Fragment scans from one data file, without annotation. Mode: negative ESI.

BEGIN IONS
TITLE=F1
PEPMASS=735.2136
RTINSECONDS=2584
204.973 3
367.099 100
END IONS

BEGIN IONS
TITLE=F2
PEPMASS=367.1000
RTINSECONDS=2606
161.111 5
205.004 100
END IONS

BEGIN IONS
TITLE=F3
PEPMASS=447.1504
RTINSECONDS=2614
153.024 6
230.972 3
249.062 44
267.186 27
271.205 4
385.208 6
403.266 100
429.182 7
END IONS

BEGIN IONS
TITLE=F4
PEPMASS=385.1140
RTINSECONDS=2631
120.932 9
184.955 3
231.108 5
263.134 100
353.129 4
END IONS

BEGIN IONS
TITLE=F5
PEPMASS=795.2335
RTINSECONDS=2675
235.076 21
397.145 100
END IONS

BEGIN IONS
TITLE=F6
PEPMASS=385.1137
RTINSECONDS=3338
161.000 2
205.019 100
END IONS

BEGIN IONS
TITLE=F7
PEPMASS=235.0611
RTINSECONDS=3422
176.092 4
191.033 100
217.033 33
END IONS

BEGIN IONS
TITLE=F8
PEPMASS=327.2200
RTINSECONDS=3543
155.131 3
165.209 4
171.043 23
177.117 4
183.114 3
185.133 4
193.209 5
197.186 3
209.135 16
211.112 54
221.142 20
227.173 3
229.130 100
239.219 15
247.280 7
273.242 6
291.218 60
309.293 19
END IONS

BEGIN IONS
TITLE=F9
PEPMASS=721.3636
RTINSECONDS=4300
397.247 15
415.263 5
675.178 100
END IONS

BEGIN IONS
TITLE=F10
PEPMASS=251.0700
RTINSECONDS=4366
179.200 16
207.210 100
208.055 63
222.042 56
223.160 65
224.073 22
END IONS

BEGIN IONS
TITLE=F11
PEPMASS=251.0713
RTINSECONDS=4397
179.006 1
207.051 3
208.132 1
209.193 1
221.942 1
223.212 5
224.165 1
233.120 1
251.075 100
END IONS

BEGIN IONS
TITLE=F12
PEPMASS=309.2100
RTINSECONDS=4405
195.090 3
221.252 20
223.141 4
239.125 6
251.159 3
273.273 3
281.336 6
291.276 100
END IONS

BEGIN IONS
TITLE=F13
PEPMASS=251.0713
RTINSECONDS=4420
192.945 26
207.165 100
208.057 41
209.156 33
221.116 23
222.123 35
223.181 86
233.232 18
END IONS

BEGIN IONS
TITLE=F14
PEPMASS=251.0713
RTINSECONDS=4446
179.009 17
181.208 13
207.172 100
208.155 50
209.006 30
222.120 49
223.166 66
233.117 61
END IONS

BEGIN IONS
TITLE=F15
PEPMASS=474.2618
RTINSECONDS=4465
277.221 100
END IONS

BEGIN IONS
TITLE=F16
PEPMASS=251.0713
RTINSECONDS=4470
190.972 1
207.119 4
207.994 2
209.130 1
222.160 1
223.069 4
232.945 2
251.073 100
END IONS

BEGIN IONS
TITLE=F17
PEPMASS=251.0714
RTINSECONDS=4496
176.987 1
178.959 1
207.113 4
208.174 3
209.183 2
221.854 2
223.097 4
224.188 1
233.159 2
251.069 100
END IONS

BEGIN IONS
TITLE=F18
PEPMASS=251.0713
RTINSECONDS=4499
96.913 16
181.167 11
207.112 70
208.108 44
209.137 47
221.119 13
222.025 24
223.152 100
233.105 28
END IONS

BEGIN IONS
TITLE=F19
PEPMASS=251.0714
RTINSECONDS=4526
161.102 1
164.862 1
177.076 1
204.991 1
206.996 4
208.140 2
209.134 1
222.138 1
223.115 3
224.117 1
233.133 2
235.281 1
251.073 100
END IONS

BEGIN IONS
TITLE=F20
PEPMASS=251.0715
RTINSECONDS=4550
160.816 14
174.824 11
176.830 11
179.097 20
189.994 11
191.161 14
193.160 21
203.128 17
205.182 21
206.073 10
207.089 92
208.073 35
208.905 28
222.097 27
223.153 100
233.069 25
END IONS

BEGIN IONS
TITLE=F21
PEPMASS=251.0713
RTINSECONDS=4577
134.869 1
161.177 1
175.068 1
177.099 1
192.975 1
207.183 6
207.987 1
209.080 1
222.199 3
223.151 2
233.197 2
251.074 100
END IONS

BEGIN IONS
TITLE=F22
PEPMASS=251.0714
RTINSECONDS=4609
149.180 23
166.945 20
169.163 38
183.064 17
205.029 35
207.215 76
208.043 34
209.268 65
221.052 18
223.140 69
233.214 100
END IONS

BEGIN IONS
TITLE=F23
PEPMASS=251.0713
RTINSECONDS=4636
122.942 1
141.113 1
161.062 1
191.143 1
205.186 2
207.187 4
208.112 2
221.267 2
222.283 1
222.950 6
233.174 3
236.283 1
251.074 100
END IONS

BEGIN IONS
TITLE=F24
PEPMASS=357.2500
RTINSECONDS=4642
229.072 3
243.297 2
269.234 3
271.311 3
273.027 3
285.243 5
297.229 3
299.307 3
313.352 5
322.814 3
339.240 100
340.119 3
341.375 22
END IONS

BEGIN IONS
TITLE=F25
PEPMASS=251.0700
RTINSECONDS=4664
178.947 19
180.000 16
181.159 16
188.894 14
191.112 26
192.939 10
205.087 38
207.092 100
208.173 33
209.119 51
221.152 9
223.123 64
224.141 11
233.024 49
END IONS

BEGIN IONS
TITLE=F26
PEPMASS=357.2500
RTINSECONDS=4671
255.180 4
257.312 3
271.248 2
285.178 3
297.197 3
313.161 3
321.252 2
323.398 8
339.247 100
341.256 17
END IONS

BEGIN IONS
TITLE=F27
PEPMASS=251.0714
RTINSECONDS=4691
151.096 11
179.149 33
183.054 14
191.117 20
207.094 100
208.072 67
209.110 28
214.972 16
221.262 30
223.038 43
233.033 30
END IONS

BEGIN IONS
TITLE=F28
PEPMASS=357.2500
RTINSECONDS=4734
229.189 2
257.215 3
271.190 3
323.188 10
339.249 100
END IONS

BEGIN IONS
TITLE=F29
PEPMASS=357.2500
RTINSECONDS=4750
271.279 3
299.253 2
321.226 2
323.305 11
339.244 100
341.264 17
END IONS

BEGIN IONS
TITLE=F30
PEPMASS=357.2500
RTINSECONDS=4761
243.229 2
257.277 2
271.176 3
311.083 3
323.222 11
339.255 100
341.406 17
END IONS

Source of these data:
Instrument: LTQ-FT
